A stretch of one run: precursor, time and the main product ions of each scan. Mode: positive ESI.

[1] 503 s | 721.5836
mz 184.073 intens 100
mz 185.076 intens 15
mz 204.087 intens 18
mz 267.267 intens 11
mz 306.283 intens 11
mz 321.243 intens 11
mz 341.308 intens 14
mz 360.296 intens 16
mz 361.269 intens 17
mz 361.310 intens 14
mz 364.316 intens 12
mz 365.130 intens 12
mz 365.243 intens 11
mz 365.303 intens 13
mz 381.298 intens 12
mz 423.341 intens 10
mz 666.476 intens 18
mz 719.396 intens 14

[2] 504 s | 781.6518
mz 184.074 intens 6
mz 381.294 intens 10
mz 385.231 intens 8
mz 421.292 intens 5
mz 423.344 intens 100
mz 424.348 intens 31
mz 425.350 intens 9

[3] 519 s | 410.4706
mz 97.067 intens 6
mz 109.069 intens 6
mz 125.099 intens 6
mz 133.104 intens 5
mz 137.129 intens 6
mz 175.031 intens 5
mz 184.071 intens 5
mz 186.224 intens 11
mz 207.221 intens 5
mz 214.256 intens 6
mz 242.293 intens 6
mz 258.077 intens 5
mz 322.729 intens 4
mz 351.296 intens 6
mz 356.234 intens 4
mz 381.216 intens 8
mz 408.386 intens 5
mz 410.471 intens 100

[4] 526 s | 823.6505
mz 184.072 intens 10
mz 185.079 intens 9
mz 215.091 intens 7
mz 264.269 intens 10
mz 282.282 intens 7
mz 350.164 intens 8
mz 372.212 intens 7
mz 421.298 intens 8
mz 423.265 intens 7
mz 423.322 intens 100
mz 424.325 intens 29
mz 441.334 intens 65
mz 441.391 intens 7
mz 442.273 intens 8
mz 442.336 intens 10
mz 442.407 intens 9
mz 741.540 intens 7
mz 823.646 intens 25

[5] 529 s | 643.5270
mz 137.136 intens 14
mz 149.095 intens 14
mz 164.926 intens 17
mz 166.169 intens 17
mz 242.141 intens 15
mz 258.281 intens 19
mz 268.117 intens 13
mz 286.307 intens 13
mz 298.147 intens 13
mz 312.327 intens 14
mz 337.276 intens 14
mz 348.262 intens 15
mz 348.329 intens 13
mz 377.305 intens 16
mz 381.232 intens 17
mz 493.383 intens 13
mz 641.465 intens 17
mz 643.523 intens 100

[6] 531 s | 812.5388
mz 127.005 intens 12
mz 127.155 intens 8
mz 164.009 intens 8
mz 184.074 intens 100
mz 208.002 intens 11
mz 367.324 intens 8
mz 393.305 intens 10
mz 408.282 intens 7
mz 412.409 intens 7
mz 479.338 intens 7
mz 507.357 intens 13
mz 742.546 intens 8
mz 751.475 intens 7
mz 753.472 intens 12
mz 754.539 intens 10
mz 754.619 intens 8
mz 755.479 intens 8
mz 812.538 intens 21

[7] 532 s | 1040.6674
mz 169.089 intens 12
mz 280.159 intens 14
mz 415.288 intens 12
mz 441.162 intens 12
mz 501.064 intens 12
mz 520.485 intens 12
mz 529.401 intens 15
mz 536.500 intens 100
mz 537.508 intens 59
mz 538.513 intens 12
mz 554.532 intens 16
mz 635.503 intens 12
mz 643.527 intens 16
mz 644.407 intens 12
mz 644.525 intens 13
mz 725.544 intens 13
mz 1038.606 intens 12
mz 1038.740 intens 12

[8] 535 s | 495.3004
mz 107.963 intens 9
mz 140.143 intens 9
mz 171.138 intens 9
mz 186.093 intens 9
mz 218.158 intens 10
mz 262.155 intens 9
mz 268.306 intens 10
mz 277.278 intens 9
mz 327.223 intens 9
mz 333.201 intens 11
mz 377.345 intens 9
mz 414.243 intens 9
mz 421.284 intens 13
mz 432.359 intens 9
mz 433.994 intens 10
mz 466.100 intens 9
mz 492.447 intens 14
mz 495.303 intens 100

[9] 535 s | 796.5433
mz 184.074 intens 29
mz 197.087 intens 14
mz 197.157 intens 14
mz 207.106 intens 14
mz 213.753 intens 17
mz 263.938 intens 17
mz 264.269 intens 100
mz 286.297 intens 21
mz 324.142 intens 15
mz 404.315 intens 14
mz 590.582 intens 30
mz 602.584 intens 30
mz 620.593 intens 41
mz 627.559 intens 14
mz 651.537 intens 17
mz 652.546 intens 25
mz 739.477 intens 14
mz 741.541 intens 15

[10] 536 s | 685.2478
mz 120.107 intens 10
mz 147.120 intens 13
mz 175.073 intens 10
mz 184.072 intens 22
mz 199.093 intens 8
mz 209.108 intens 8
mz 227.128 intens 9
mz 243.200 intens 8
mz 255.233 intens 9
mz 264.290 intens 11
mz 294.197 intens 10
mz 361.298 intens 9
mz 398.377 intens 11
mz 401.268 intens 8
mz 415.283 intens 10
mz 495.300 intens 13
mz 569.409 intens 12
mz 685.248 intens 100

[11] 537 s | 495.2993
mz 96.082 intens 7
mz 97.101 intens 8
mz 123.077 intens 9
mz 137.138 intens 7
mz 141.067 intens 8
mz 184.073 intens 8
mz 196.128 intens 7
mz 201.145 intens 8
mz 208.261 intens 8
mz 257.146 intens 8
mz 277.152 intens 8
mz 281.137 intens 8
mz 307.115 intens 7
mz 331.013 intens 10
mz 470.043 intens 7
mz 492.469 intens 8
mz 493.331 intens 11
mz 495.300 intens 100

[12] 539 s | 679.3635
mz 184.072 intens 21
mz 215.148 intens 27
mz 223.055 intens 19
mz 241.192 intens 23
mz 271.205 intens 46
mz 279.113 intens 49
mz 279.181 intens 14
mz 280.118 intens 16
mz 335.178 intens 81
mz 336.181 intens 23
mz 453.122 intens 25
mz 509.187 intens 92
mz 510.195 intens 14
mz 565.248 intens 100
mz 566.249 intens 41
mz 621.309 intens 70
mz 622.310 intens 26
mz 643.294 intens 54

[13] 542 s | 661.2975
mz 159.080 intens 27
mz 180.109 intens 14
mz 207.066 intens 14
mz 271.115 intens 14
mz 271.206 intens 37
mz 272.206 intens 14
mz 279.113 intens 57
mz 283.160 intens 17
mz 335.175 intens 65
mz 453.113 intens 16
mz 509.184 intens 100
mz 510.186 intens 31
mz 511.202 intens 16
mz 565.247 intens 38
mz 621.310 intens 31
mz 643.293 intens 83
mz 644.294 intens 38
mz 659.264 intens 23

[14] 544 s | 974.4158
mz 349.263 intens 13
mz 351.181 intens 22
mz 351.223 intens 21
mz 351.249 intens 15
mz 352.222 intens 12
mz 353.269 intens 11
mz 355.174 intens 11
mz 355.226 intens 10
mz 621.308 intens 100
mz 622.313 intens 23
mz 623.317 intens 12
mz 630.618 intens 16
mz 638.330 intens 13
mz 639.396 intens 12
mz 643.290 intens 41
mz 644.289 intens 22
mz 645.291 intens 14
mz 659.429 intens 11

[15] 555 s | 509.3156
mz 105.073 intens 40
mz 109.069 intens 36
mz 155.009 intens 67
mz 209.091 intens 38
mz 254.291 intens 55
mz 256.267 intens 37
mz 259.278 intens 38
mz 282.274 intens 33
mz 282.318 intens 48
mz 282.346 intens 39
mz 284.967 intens 34
mz 286.314 intens 56
mz 306.158 intens 34
mz 318.317 intens 34
mz 391.202 intens 34
mz 492.551 intens 54
mz 497.272 intens 37
mz 509.317 intens 100

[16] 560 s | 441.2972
mz 109.104 intens 12
mz 121.100 intens 11
mz 124.122 intens 12
mz 133.104 intens 11
mz 140.125 intens 15
mz 149.134 intens 14
mz 163.004 intens 11
mz 173.080 intens 12
mz 177.163 intens 14
mz 200.948 intens 12
mz 237.083 intens 10
mz 252.267 intens 13
mz 271.313 intens 11
mz 271.984 intens 11
mz 308.189 intens 14
mz 315.278 intens 12
mz 438.502 intens 84
mz 439.506 intens 100

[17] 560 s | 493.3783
mz 138.113 intens 9
mz 155.009 intens 17
mz 204.085 intens 9
mz 272.253 intens 10
mz 286.357 intens 9
mz 362.395 intens 9
mz 405.325 intens 97
mz 406.328 intens 47
mz 408.410 intens 10
mz 429.331 intens 9
mz 433.323 intens 100
mz 434.325 intens 32
mz 435.330 intens 10
mz 451.332 intens 62
mz 452.336 intens 20
mz 453.349 intens 23
mz 493.371 intens 11
mz 493.380 intens 12

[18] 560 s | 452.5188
mz 111.040 intens 11
mz 156.057 intens 12
mz 157.052 intens 11
mz 184.076 intens 8
mz 234.099 intens 9
mz 242.286 intens 11
mz 242.934 intens 8
mz 265.163 intens 14
mz 281.241 intens 9
mz 294.310 intens 9
mz 301.149 intens 10
mz 311.299 intens 8
mz 316.769 intens 9
mz 347.206 intens 9
mz 354.204 intens 8
mz 396.404 intens 9
mz 405.827 intens 8
mz 452.520 intens 100

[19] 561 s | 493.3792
mz 113.134 intens 8
mz 163.151 intens 7
mz 271.237 intens 6
mz 294.218 intens 6
mz 405.070 intens 7
mz 405.328 intens 100
mz 406.330 intens 20
mz 429.335 intens 7
mz 433.325 intens 86
mz 434.324 intens 28
mz 434.401 intens 8
mz 435.327 intens 10
mz 441.803 intens 7
mz 451.335 intens 68
mz 452.338 intens 25
mz 452.409 intens 7
mz 453.342 intens 10
mz 461.426 intens 7

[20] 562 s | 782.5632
mz 113.129 intens 9
mz 158.969 intens 9
mz 161.988 intens 9
mz 184.074 intens 100
mz 185.080 intens 14
mz 186.077 intens 8
mz 189.088 intens 10
mz 217.159 intens 8
mz 219.174 intens 32
mz 260.168 intens 14
mz 346.176 intens 10
mz 361.310 intens 13
mz 362.312 intens 9
mz 379.325 intens 10
mz 414.272 intens 10
mz 441.297 intens 14
mz 610.374 intens 9
mz 782.572 intens 9

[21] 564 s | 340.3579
mz 88.098 intens 8
mz 109.102 intens 8
mz 121.061 intens 7
mz 121.100 intens 10
mz 123.115 intens 8
mz 124.091 intens 7
mz 130.126 intens 9
mz 165.000 intens 7
mz 178.980 intens 8
mz 179.148 intens 6
mz 184.076 intens 10
mz 222.116 intens 6
mz 236.102 intens 8
mz 248.157 intens 9
mz 270.314 intens 8
mz 280.139 intens 8
mz 320.264 intens 6
mz 340.357 intens 100

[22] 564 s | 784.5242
mz 184.073 intens 51
mz 185.075 intens 5
mz 219.176 intens 100
mz 220.179 intens 32

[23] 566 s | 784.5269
mz 184.074 intens 32
mz 185.074 intens 5
mz 219.175 intens 100
mz 220.178 intens 23

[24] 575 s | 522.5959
mz 135.116 intens 18
mz 138.908 intens 17
mz 155.008 intens 15
mz 179.142 intens 17
mz 184.076 intens 31
mz 187.038 intens 17
mz 250.255 intens 16
mz 264.267 intens 23
mz 270.308 intens 16
mz 293.175 intens 18
mz 407.229 intens 17
mz 464.515 intens 46
mz 465.516 intens 20
mz 482.525 intens 24
mz 483.524 intens 16
mz 504.519 intens 22
mz 505.517 intens 23
mz 522.592 intens 100

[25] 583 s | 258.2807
mz 96.069 intens 12
mz 119.060 intens 12
mz 138.909 intens 12
mz 141.136 intens 10
mz 142.078 intens 12
mz 147.070 intens 13
mz 149.073 intens 11
mz 149.093 intens 10
mz 159.047 intens 12
mz 167.062 intens 12
mz 172.122 intens 11
mz 175.063 intens 100
mz 188.081 intens 11
mz 189.073 intens 9
mz 202.154 intens 10
mz 218.139 intens 12
mz 225.097 intens 11
mz 256.299 intens 12

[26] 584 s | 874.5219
mz 103.043 intens 15
mz 138.914 intens 15
mz 165.049 intens 15
mz 210.119 intens 16
mz 432.379 intens 16
mz 441.297 intens 15
mz 466.536 intens 100
mz 467.538 intens 66
mz 468.534 intens 21
mz 468.565 intens 17
mz 482.529 intens 46
mz 483.538 intens 50
mz 510.565 intens 26
mz 536.499 intens 15
mz 704.113 intens 16
mz 738.547 intens 40
mz 739.563 intens 25
mz 858.647 intens 14

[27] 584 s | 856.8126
mz 140.066 intens 7
mz 177.108 intens 13
mz 187.091 intens 8
mz 287.166 intens 8
mz 461.363 intens 8
mz 466.537 intens 100
mz 467.542 intens 44
mz 482.534 intens 13
mz 538.524 intens 8
mz 543.527 intens 8
mz 569.589 intens 8
mz 632.440 intens 8
mz 704.382 intens 8
mz 713.564 intens 8
mz 738.549 intens 19
mz 739.553 intens 8
mz 853.587 intens 10
mz 854.725 intens 9

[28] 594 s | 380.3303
mz 109.100 intens 11
mz 111.115 intens 11
mz 119.091 intens 14
mz 149.136 intens 11
mz 151.109 intens 14
mz 161.134 intens 11
mz 172.119 intens 14
mz 172.170 intens 14
mz 186.028 intens 12
mz 186.188 intens 11
mz 187.066 intens 15
mz 203.121 intens 12
mz 245.104 intens 15
mz 335.193 intens 11
mz 340.362 intens 16
mz 341.129 intens 13
mz 365.307 intens 12
mz 380.330 intens 100

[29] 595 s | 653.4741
mz 109.102 intens 16
mz 121.104 intens 17
mz 144.067 intens 19
mz 173.117 intens 20
mz 238.253 intens 15
mz 252.266 intens 42
mz 264.269 intens 100
mz 265.270 intens 21
mz 273.071 intens 17
mz 282.280 intens 31
mz 283.279 intens 17
mz 299.207 intens 15
mz 370.367 intens 17
mz 406.444 intens 15
mz 482.531 intens 19
mz 507.313 intens 17
mz 616.591 intens 16
mz 653.469 intens 60

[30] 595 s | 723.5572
mz 140.068 intens 14
mz 145.102 intens 14
mz 184.075 intens 35
mz 190.114 intens 14
mz 235.143 intens 14
mz 247.169 intens 14
mz 305.174 intens 13
mz 307.146 intens 14
mz 344.913 intens 15
mz 466.540 intens 15
mz 482.532 intens 19
mz 483.541 intens 27
mz 511.565 intens 15
mz 685.219 intens 19
mz 690.924 intens 14
mz 720.659 intens 13
mz 721.639 intens 20
mz 723.558 intens 100

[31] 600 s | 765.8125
mz 120.968 intens 13
mz 216.928 intens 11
mz 285.094 intens 9
mz 286.182 intens 18
mz 286.320 intens 10
mz 289.230 intens 9
mz 298.873 intens 10
mz 341.307 intens 12
mz 349.993 intens 11
mz 480.199 intens 9
mz 480.514 intens 100
mz 481.424 intens 9
mz 481.514 intens 26
mz 482.531 intens 10
mz 510.567 intens 17
mz 627.531 intens 23
mz 697.487 intens 9
mz 763.501 intens 11

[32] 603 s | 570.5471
mz 104.109 intens 13
mz 121.098 intens 14
mz 125.059 intens 14
mz 126.828 intens 14
mz 142.161 intens 15
mz 165.089 intens 14
mz 209.828 intens 16
mz 241.944 intens 17
mz 267.171 intens 16
mz 282.317 intens 14
mz 283.266 intens 43
mz 284.294 intens 24
mz 285.301 intens 25
mz 311.294 intens 100
mz 312.297 intens 24
mz 314.328 intens 15
mz 368.389 intens 25
mz 568.570 intens 29

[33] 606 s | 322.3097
mz 95.058 intens 9
mz 97.049 intens 10
mz 111.102 intens 11
mz 120.055 intens 12
mz 123.117 intens 13
mz 124.072 intens 8
mz 131.109 intens 9
mz 156.047 intens 8
mz 184.980 intens 11
mz 189.047 intens 10
mz 209.131 intens 7
mz 215.027 intens 9
mz 234.156 intens 8
mz 239.119 intens 9
mz 264.125 intens 8
mz 279.138 intens 8
mz 301.045 intens 8
mz 322.311 intens 100

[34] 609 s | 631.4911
mz 109.100 intens 16
mz 125.072 intens 10
mz 151.128 intens 9
mz 183.134 intens 10
mz 250.184 intens 9
mz 275.118 intens 9
mz 293.295 intens 10
mz 301.210 intens 12
mz 302.212 intens 9
mz 313.289 intens 12
mz 320.229 intens 14
mz 325.152 intens 9
mz 333.332 intens 9
mz 376.261 intens 9
mz 479.390 intens 10
mz 510.564 intens 15
mz 629.476 intens 11
mz 631.488 intens 100

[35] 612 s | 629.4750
mz 105.039 intens 11
mz 124.085 intens 13
mz 127.148 intens 11
mz 157.070 intens 13
mz 158.959 intens 13
mz 177.113 intens 12
mz 227.744 intens 13
mz 229.006 intens 11
mz 243.933 intens 13
mz 261.219 intens 23
mz 276.277 intens 14
mz 285.011 intens 14
mz 291.199 intens 12
mz 313.276 intens 17
mz 317.209 intens 19
mz 373.240 intens 13
mz 429.330 intens 18
mz 629.478 intens 100

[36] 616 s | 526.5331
mz 123.115 intens 8
mz 143.005 intens 9
mz 177.015 intens 7
mz 254.255 intens 8
mz 259.084 intens 10
mz 266.285 intens 12
mz 268.299 intens 8
mz 282.320 intens 8
mz 285.299 intens 14
mz 396.420 intens 7
mz 423.135 intens 7
mz 483.420 intens 8
mz 483.529 intens 8
mz 523.553 intens 13
mz 523.591 intens 15
mz 524.341 intens 8
mz 524.575 intens 19
mz 526.533 intens 100

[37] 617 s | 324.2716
mz 97.077 intens 8
mz 99.013 intens 7
mz 105.073 intens 8
mz 111.132 intens 8
mz 112.025 intens 8
mz 116.053 intens 6
mz 121.100 intens 8
mz 154.072 intens 6
mz 158.085 intens 6
mz 179.110 intens 8
mz 198.995 intens 7
mz 210.089 intens 7
mz 221.100 intens 6
mz 243.144 intens 8
mz 249.176 intens 7
mz 264.096 intens 7
mz 272.152 intens 6
mz 324.270 intens 100

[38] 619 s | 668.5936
mz 55.906 intens 12
mz 115.089 intens 11
mz 130.096 intens 11
mz 135.123 intens 14
mz 166.127 intens 14
mz 252.273 intens 13
mz 263.141 intens 13
mz 298.248 intens 13
mz 339.284 intens 17
mz 341.306 intens 14
mz 343.224 intens 11
mz 413.276 intens 15
mz 432.888 intens 11
mz 495.575 intens 11
mz 510.558 intens 13
mz 599.442 intens 13
mz 666.613 intens 12
mz 668.600 intens 100

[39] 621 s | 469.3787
mz 104.972 intens 11
mz 109.101 intens 11
mz 140.014 intens 10
mz 149.104 intens 11
mz 174.099 intens 10
mz 213.079 intens 11
mz 228.266 intens 12
mz 242.279 intens 10
mz 264.274 intens 10
mz 275.055 intens 11
mz 287.172 intens 28
mz 294.211 intens 10
mz 327.141 intens 12
mz 333.311 intens 12
mz 343.225 intens 12
mz 466.538 intens 46
mz 467.539 intens 100
mz 469.379 intens 12

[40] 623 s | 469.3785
mz 104.985 intens 14
mz 148.990 intens 13
mz 201.165 intens 12
mz 214.250 intens 13
mz 259.206 intens 14
mz 275.240 intens 14
mz 287.176 intens 50
mz 288.191 intens 14
mz 291.076 intens 14
mz 303.319 intens 17
mz 349.202 intens 12
mz 363.342 intens 12
mz 380.333 intens 13
mz 382.394 intens 13
mz 433.373 intens 12
mz 466.537 intens 100
mz 467.286 intens 14
mz 467.540 intens 74

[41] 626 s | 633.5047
mz 97.104 intens 21
mz 177.157 intens 19
mz 231.107 intens 23
mz 240.147 intens 20
mz 251.172 intens 20
mz 313.276 intens 18
mz 319.236 intens 24
mz 340.290 intens 21
mz 368.219 intens 22
mz 377.287 intens 19
mz 431.797 intens 20
mz 494.573 intens 25
mz 495.443 intens 19
mz 495.552 intens 19
mz 511.567 intens 20
mz 631.496 intens 50
mz 631.611 intens 20
mz 633.509 intens 100

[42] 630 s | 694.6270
mz 143.084 intens 10
mz 150.096 intens 10
mz 177.115 intens 11
mz 257.136 intens 9
mz 313.167 intens 9
mz 327.255 intens 10
mz 339.138 intens 9
mz 341.191 intens 12
mz 431.260 intens 10
mz 493.545 intens 11
mz 494.455 intens 9
mz 494.562 intens 25
mz 495.575 intens 10
mz 503.348 intens 13
mz 560.495 intens 13
mz 561.522 intens 12
mz 634.487 intens 15
mz 694.630 intens 100

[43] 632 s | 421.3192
mz 96.069 intens 9
mz 108.042 intens 11
mz 124.089 intens 11
mz 152.115 intens 12
mz 158.963 intens 12
mz 164.922 intens 12
mz 185.075 intens 10
mz 203.047 intens 12
mz 211.085 intens 22
mz 230.150 intens 12
mz 245.231 intens 14
mz 287.162 intens 12
mz 298.035 intens 9
mz 364.175 intens 11
mz 404.322 intens 12
mz 419.284 intens 10
mz 419.348 intens 11
mz 421.320 intens 100

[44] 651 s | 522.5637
mz 109.100 intens 11
mz 125.095 intens 6
mz 153.166 intens 7
mz 208.204 intens 6
mz 240.268 intens 7
mz 243.281 intens 7
mz 268.300 intens 8
mz 276.267 intens 7
mz 284.295 intens 26
mz 286.181 intens 6
mz 286.301 intens 8
mz 393.375 intens 6
mz 403.329 intens 7
mz 482.526 intens 6
mz 487.313 intens 6
mz 506.522 intens 7
mz 520.580 intens 19
mz 522.560 intens 100

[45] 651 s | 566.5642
mz 153.163 intens 14
mz 160.119 intens 14
mz 177.089 intens 12
mz 183.101 intens 14
mz 195.122 intens 14
mz 227.231 intens 13
mz 252.030 intens 15
mz 278.969 intens 12
mz 279.165 intens 12
mz 282.286 intens 22
mz 309.327 intens 15
mz 361.080 intens 16
mz 425.354 intens 13
mz 485.288 intens 12
mz 505.551 intens 12
mz 511.494 intens 17
mz 564.550 intens 13
mz 566.567 intens 100

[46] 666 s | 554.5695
mz 121.102 intens 12
mz 135.081 intens 11
mz 161.202 intens 13
mz 177.112 intens 10
mz 213.160 intens 12
mz 255.236 intens 12
mz 282.288 intens 12
mz 285.013 intens 11
mz 286.175 intens 17
mz 287.184 intens 14
mz 330.153 intens 12
mz 493.545 intens 11
mz 513.464 intens 11
mz 519.569 intens 16
mz 534.555 intens 13
mz 536.565 intens 16
mz 536.605 intens 13
mz 554.564 intens 100

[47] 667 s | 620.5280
mz 125.087 intens 22
mz 148.072 intens 23
mz 189.159 intens 22
mz 242.280 intens 22
mz 282.315 intens 57
mz 283.313 intens 23
mz 289.937 intens 23
mz 295.153 intens 27
mz 492.559 intens 22
mz 531.964 intens 23
mz 560.502 intens 100
mz 561.508 intens 56
mz 562.510 intens 22
mz 617.527 intens 32
mz 618.433 intens 26
mz 618.547 intens 29
mz 618.601 intens 52
mz 620.532 intens 49

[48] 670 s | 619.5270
mz 135.116 intens 30
mz 145.110 intens 30
mz 150.145 intens 27
mz 207.141 intens 27
mz 247.247 intens 29
mz 264.267 intens 31
mz 268.299 intens 28
mz 269.300 intens 34
mz 353.946 intens 28
mz 369.365 intens 31
mz 475.412 intens 27
mz 492.593 intens 39
mz 527.496 intens 27
mz 540.000 intens 37
mz 552.488 intens 28
mz 560.503 intens 50
mz 617.462 intens 39
mz 619.528 intens 100

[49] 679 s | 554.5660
mz 177.108 intens 10
mz 242.287 intens 10
mz 270.317 intens 10
mz 277.248 intens 9
mz 282.281 intens 18
mz 288.195 intens 100
mz 289.201 intens 43
mz 290.066 intens 12
mz 296.335 intens 14
mz 492.549 intens 19
mz 493.553 intens 21
mz 494.560 intens 16
mz 499.293 intens 10
mz 501.383 intens 10
mz 518.561 intens 15
mz 534.561 intens 16
mz 536.583 intens 18
mz 554.565 intens 100

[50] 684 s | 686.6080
mz 133.081 intens 12
mz 156.194 intens 16
mz 169.206 intens 13
mz 171.008 intens 15
mz 226.052 intens 13
mz 230.985 intens 12
mz 235.055 intens 12
mz 293.299 intens 15
mz 338.283 intens 14
mz 343.188 intens 13
mz 367.267 intens 17
mz 407.287 intens 13
mz 413.257 intens 14
mz 433.196 intens 13
mz 463.222 intens 13
mz 522.607 intens 17
mz 683.569 intens 14
mz 686.610 intens 100

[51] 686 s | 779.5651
mz 138.034 intens 24
mz 158.966 intens 31
mz 226.950 intens 26
mz 245.139 intens 31
mz 260.162 intens 33
mz 264.843 intens 24
mz 340.298 intens 32
mz 345.205 intens 22
mz 373.126 intens 22
mz 414.215 intens 27
mz 443.252 intens 23
mz 494.532 intens 51
mz 495.544 intens 24
mz 522.589 intens 76
mz 523.319 intens 26
mz 568.568 intens 36
mz 777.613 intens 35
mz 779.565 intens 100

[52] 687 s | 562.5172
mz 107.972 intens 10
mz 112.094 intens 10
mz 133.090 intens 9
mz 158.966 intens 14
mz 178.897 intens 10
mz 227.198 intens 9
mz 235.098 intens 10
mz 247.231 intens 10
mz 264.270 intens 21
mz 300.188 intens 9
mz 375.283 intens 9
mz 400.368 intens 10
mz 520.595 intens 9
mz 522.567 intens 11
mz 544.513 intens 10
mz 559.593 intens 12
mz 560.598 intens 13
mz 562.519 intens 100

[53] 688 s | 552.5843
mz 115.117 intens 10
mz 247.234 intens 11
mz 253.117 intens 12
mz 264.269 intens 16
mz 268.299 intens 15
mz 282.281 intens 21
mz 282.317 intens 18
mz 286.187 intens 18
mz 288.204 intens 11
mz 292.064 intens 11
mz 296.298 intens 16
mz 300.293 intens 10
mz 301.286 intens 13
mz 492.551 intens 100
mz 493.554 intens 36
mz 534.554 intens 26
mz 536.563 intens 20
mz 550.630 intens 28

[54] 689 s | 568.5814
mz 133.109 intens 15
mz 135.003 intens 13
mz 139.082 intens 13
mz 162.997 intens 12
mz 211.174 intens 14
mz 226.949 intens 27
mz 228.978 intens 12
mz 237.147 intens 12
mz 264.270 intens 100
mz 267.034 intens 12
mz 282.281 intens 25
mz 282.318 intens 13
mz 303.042 intens 16
mz 337.132 intens 12
mz 396.377 intens 12
mz 565.676 intens 14
mz 566.633 intens 13
mz 568.580 intens 64

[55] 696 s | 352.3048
mz 93.052 intens 9
mz 97.079 intens 8
mz 111.090 intens 8
mz 113.028 intens 8
mz 120.989 intens 8
mz 121.103 intens 9
mz 127.936 intens 10
mz 163.111 intens 8
mz 187.155 intens 9
mz 196.120 intens 8
mz 218.017 intens 8
mz 228.966 intens 8
mz 270.185 intens 8
mz 272.149 intens 8
mz 291.151 intens 11
mz 308.032 intens 9
mz 323.059 intens 11
mz 352.304 intens 100

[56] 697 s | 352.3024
mz 102.934 intens 11
mz 123.040 intens 10
mz 126.973 intens 11
mz 133.097 intens 14
mz 157.045 intens 8
mz 210.086 intens 12
mz 219.095 intens 10
mz 219.128 intens 11
mz 231.083 intens 16
mz 241.100 intens 8
mz 255.141 intens 12
mz 276.240 intens 14
mz 280.022 intens 11
mz 293.077 intens 9
mz 304.196 intens 13
mz 310.345 intens 17
mz 312.106 intens 14
mz 352.302 intens 100

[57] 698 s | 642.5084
mz 97.100 intens 37
mz 124.092 intens 99
mz 133.086 intens 77
mz 140.141 intens 39
mz 163.154 intens 50
mz 177.114 intens 42
mz 233.236 intens 39
mz 264.264 intens 43
mz 265.280 intens 38
mz 273.199 intens 41
mz 339.297 intens 50
mz 365.102 intens 39
mz 367.318 intens 46
mz 472.348 intens 38
mz 574.509 intens 71
mz 575.521 intens 63
mz 640.430 intens 39
mz 640.533 intens 100

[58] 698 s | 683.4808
mz 221.083 intens 12
mz 239.096 intens 21
mz 284.956 intens 12
mz 297.270 intens 13
mz 299.062 intens 11
mz 302.216 intens 13
mz 310.993 intens 11
mz 313.882 intens 12
mz 355.069 intens 25
mz 369.356 intens 11
mz 376.323 intens 13
mz 429.084 intens 14
mz 430.079 intens 18
mz 431.095 intens 11
mz 566.583 intens 13
mz 615.496 intens 100
mz 616.495 intens 67
mz 617.499 intens 17

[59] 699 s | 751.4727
mz 135.003 intens 19
mz 147.087 intens 11
mz 158.967 intens 15
mz 269.251 intens 11
mz 283.266 intens 15
mz 291.233 intens 15
mz 298.698 intens 12
mz 310.314 intens 11
mz 366.969 intens 13
mz 455.508 intens 14
mz 494.584 intens 11
mz 522.595 intens 23
mz 523.600 intens 19
mz 579.540 intens 11
mz 615.499 intens 100
mz 615.567 intens 11
mz 616.500 intens 18
mz 686.601 intens 14

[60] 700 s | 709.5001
mz 131.076 intens 6
mz 133.086 intens 12
mz 177.114 intens 6
mz 222.142 intens 7
mz 255.235 intens 37
mz 273.140 intens 6
mz 283.265 intens 8
mz 284.286 intens 7
mz 369.273 intens 6
mz 520.584 intens 7
mz 523.602 intens 18
mz 641.510 intens 100
mz 642.513 intens 42
mz 642.585 intens 8
mz 645.550 intens 8
mz 645.715 intens 6
mz 668.255 intens 7
mz 707.568 intens 9

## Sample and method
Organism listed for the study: Pseudomonas aeruginosa group
Instrument: maXis
Study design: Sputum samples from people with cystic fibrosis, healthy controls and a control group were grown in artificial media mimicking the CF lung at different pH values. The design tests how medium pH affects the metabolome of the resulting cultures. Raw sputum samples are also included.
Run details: material: sputum culture in artificial CF medium; setting: pH 6; health: cystic fibrosis
Project: WinCF pH Experiments
